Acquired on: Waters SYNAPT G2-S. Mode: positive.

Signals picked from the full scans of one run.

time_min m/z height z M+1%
23.58 612.187 1.2e2 - -
23.60 203.062 1.5e2 - -
23.61 244.978 2.0e2 - -
23.61 267.038 1.5e2 - -
23.63 762.215 2.2e2 - -
23.65 226.181 2.3e2 - -
23.65 703.499 1.5e2 - -
23.68 171.148 2.1e2 - -
23.68 761.225 2.0e2 - -
23.68 258.277 2.0e2 - -
23.68 611.188 1.9e2 - -
23.68 174.090 1.5e2 - -
23.68 278.955 1.3e2 - -
23.68 780.159 1.2e2 - -
23.69 536.161 2.4e2 - -
23.71 420.968 3.5e2 - -
23.71 712.208 1.5e2 - -
23.73 367.021 2.5e2 - -
23.73 359.239 2.1e2 - -
23.75 306.305 3.6e2 - -
23.75 158.012 3.2e2 - -
23.75 693.176 3.1e2 - -
23.75 258.995 3.0e2 - -
23.75 515.527 2.6e2 - -
23.75 404.997 1.7e2 - -
23.76 324.983 2.1e2 - -
23.76 614.486 1.6e2 - -
23.76 702.533 1.4e2 - -
23.76 613.180 1.3e2 - -
23.78 398.974 3.9e2 - -
23.78 752.235 2.8e2 - -
23.78 226.021 2.4e2 - -
23.78 228.010 2.1e2 - -
23.78 355.070 1.9e2 - -
23.78 217.101 1.3e2 - -
23.78 327.379 1.2e2 - -
23.80 550.626 3.8e2 - -
23.80 258.999 2.1e2 - -
23.80 184.996 1.8e2 - -
23.80 537.165 1.5e2 - -
23.80 245.018 1.4e2 - -
23.80 342.984 1.3e2 - -
23.81 658.505 1.9e2 - -
23.81 214.953 1.8e2 - -
23.81 225.029 1.7e2 - -
23.81 207.122 1.3e2 - -
23.81 240.004 1.2e2 - -
23.83 834.244 2.3e2 - -
23.83 224.024 2.3e2 - -
23.83 244.020 1.8e2 - -
23.83 187.125 1.7e2 - -
23.83 399.974 1.7e2 - -
23.83 271.166 1.4e2 - -
23.83 570.454 1.2e2 - -
23.85 399.248 3.1e2 - -
23.85 751.238 2.7e2 - -
23.85 116.986 2.5e2 - -
23.85 801.235 2.2e2 - -
23.85 301.023 1.9e2 - -
23.87 761.217 3.7e2 - -
23.87 209.172 2.9e2 - -
23.87 384.997 2.3e2 - -
23.87 663.452 1.4e2 - -
23.88 133.063 4.4e2 - -
23.88 459.477 3.8e2 1 44
23.88 799.249 3.4e2 - -
23.88 165.113 2.4e2 - -
23.88 203.061 2.0e2 - -
23.88 612.187 1.5e2 - -
23.90 760.201 2.2e2 - -
23.90 160.046 2.0e2 - -
23.90 404.997 1.8e2 - -
23.90 280.978 1.7e2 - -
23.90 836.238 1.6e2 - -
23.92 228.006 2.2e2 - -
23.92 359.238 2.0e2 - -
23.92 257.965 2.0e2 - -
23.92 126.031 1.3e2 - -
23.95 149.024 1.8e2 - -
23.95 835.244 1.4e2 - -
23.96 158.013 4.5e2 - -
23.96 383.999 2.0e2 - -
23.96 779.147 1.5e2 - -
23.96 516.537 1.4e2 - -
23.98 762.209 2.4e2 - -
24.00 198.976 2.9e2 - -
24.00 551.632 1.8e2 - -
24.00 688.197 1.8e2 - -
24.00 247.166 1.2e2 - -
24.03 832.221 2.4e2 - -
24.03 694.177 1.8e2 - -
24.03 324.987 1.7e2 - -
24.03 225.022 1.4e2 - -
24.03 449.021 1.4e2 - -
24.05 398.976 3.0e2 - -
24.05 681.490 2.0e2 - -
24.05 323.988 1.9e2 - -
24.05 271.168 1.4e2 - -
24.07 182.190 3.7e2 - -
24.07 611.186 3.0e2 - -
24.07 752.239 2.9e2 - -
24.07 615.453 1.8e2 - -
24.07 283.171 1.8e2 - -
24.07 245.014 1.2e2 - -
24.08 171.149 2.6e2 - -
24.08 389.012 1.6e2 - -
24.10 340.988 1.8e2 - -
24.13 341.015 1.6e2 - -
24.13 618.345 1.2e2 - -
24.13 801.254 1.2e2 - -
24.15 301.018 3.5e2 - -
24.15 175.133 2.8e2 - -
24.15 302.018 1.5e2 - -
24.15 799.229 1.4e2 - -
24.15 715.158 1.4e2 - -
24.17 247.003 3.0e2 - -
24.17 146.164 1.2e2 - -
24.19 833.235 4.4e2 1 83
24.19 404.986 1.6e2 - -
24.19 173.078 1.2e2 - -
24.21 286.040 4.4e2 - -
24.21 367.018 1.9e2 - -
24.23 203.063 1.8e2 - -
24.23 414.954 1.3e2 - -
24.25 802.246 1.4e2 - -
24.27 354.284 4.3e2 - -
24.27 398.972 2.8e2 - -
24.27 423.196 1.7e2 - -
24.27 344.979 1.4e2 - -
24.27 324.991 1.3e2 - -
24.28 143.039 2.3e2 - -
24.28 413.263 2.2e2 - -
24.28 230.248 2.1e2 - -
24.28 833.226 2.0e2 - -
24.28 139.123 1.8e2 - -
24.28 244.979 1.4e2 - -
24.30 835.243 1.6e2 - -
24.30 335.336 1.5e2 - -
24.30 551.627 1.3e2 - -
24.32 388.393 2.5e2 - -
24.32 148.088 1.5e2 - -
24.32 401.214 1.2e2 - -
24.33 375.214 2.5e2 - -
24.33 399.248 2.1e2 - -
24.33 836.225 1.6e2 - -
24.33 693.187 1.4e2 - -
24.33 268.032 1.3e2 - -
24.33 615.955 1.2e2 - -
24.35 145.029 3.1e2 - -
24.35 711.204 2.8e2 - -
24.35 801.250 2.3e2 - -
24.35 516.539 2.1e2 - -
24.35 359.241 2.1e2 - -
24.35 230.249 1.4e2 - -
24.37 593.440 1.8e2 - -
24.37 183.998 1.2e2 - -
24.39 550.627 4.3e2 - -
24.39 280.095 1.8e2 - -
24.40 800.247 3.5e2 - -
24.40 241.271 2.9e2 - -
24.40 752.230 2.5e2 - -
24.40 272.150 1.2e2 - -
24.40 324.986 1.2e2 - -
24.42 308.013 3.4e2 - -
24.42 687.204 2.3e2 - -
24.42 751.216 2.0e2 - -
24.42 346.309 1.6e2 - -
24.44 209.153 1.8e2 - -
24.44 125.107 1.5e2 - -
24.45 800.236 2.6e2 - -
24.45 133.087 1.2e2 - -
24.48 832.246 3.5e2 - -
24.48 398.974 2.6e2 - -
24.48 257.967 1.7e2 - -
24.48 241.003 1.6e2 - -
24.50 133.064 2.4e2 - -
24.50 244.019 1.7e2 - -
24.50 335.339 1.6e2 - -
24.50 615.457 1.3e2 - -
24.52 158.014 3.8e2 - -
24.52 161.040 2.3e2 - -
24.52 323.987 1.6e2 - -
24.53 384.994 1.8e2 - -
24.53 368.423 1.3e2 - -
24.53 712.204 1.3e2 - -
24.55 399.252 1.8e2 - -
24.55 271.165 1.6e2 - -
24.57 125.019 3.2e2 - -
24.57 834.248 1.4e2 - -
24.57 399.975 1.3e2 - -
24.59 262.981 3.1e2 - -
24.59 116.986 2.2e2 - -
24.59 258.997 2.1e2 - -
24.59 779.146 2.0e2 - -
24.59 267.037 1.8e2 - -
24.59 550.618 1.4e2 - -
24.59 160.046 1.2e2 - -
24.59 355.286 1.2e2 - -
24.60 203.062 2.9e2 - -
24.64 143.039 3.0e2 - -
24.64 326.380 2.6e2 - -
24.64 324.984 2.4e2 - -
24.64 228.008 1.8e2 - -
24.64 346.309 1.6e2 - -
24.64 224.024 1.5e2 - -
24.64 659.983 1.4e2 - -
24.65 551.625 2.2e2 - -
24.65 637.464 1.6e2 - -
24.65 141.005 1.4e2 - -
24.67 161.042 2.2e2 - -
24.69 323.993 1.9e2 - -
24.69 273.166 1.7e2 - -
24.69 688.197 1.6e2 - -
24.71 802.249 1.4e2 - -
24.72 170.128 3.1e2 - -
24.72 167.155 1.7e2 - -
24.72 686.183 1.4e2 - -
24.75 367.022 2.4e2 - -
24.75 280.980 2.0e2 - -
24.75 280.098 1.7e2 - -
24.75 267.036 1.4e2 - -
24.75 404.997 1.3e2 - -
24.77 284.049 3.0e2 - -
24.79 694.174 2.2e2 - -
24.79 213.112 2.1e2 - -
24.79 711.197 1.8e2 - -
24.79 123.041 1.7e2 - -
24.79 107.061 1.4e2 - -
24.80 687.203 2.6e2 - -
24.80 414.950 1.3e2 - -
24.82 385.000 1.5e2 - -
24.82 551.629 1.2e2 - -
24.82 413.263 1.2e2 - -
24.84 308.010 2.6e2 - -
24.84 103.006 1.9e2 - -
24.87 301.016 2.4e2 - -
24.87 384.002 1.6e2 - -
24.87 779.154 1.2e2 - -
24.89 550.624 3.7e2 - -
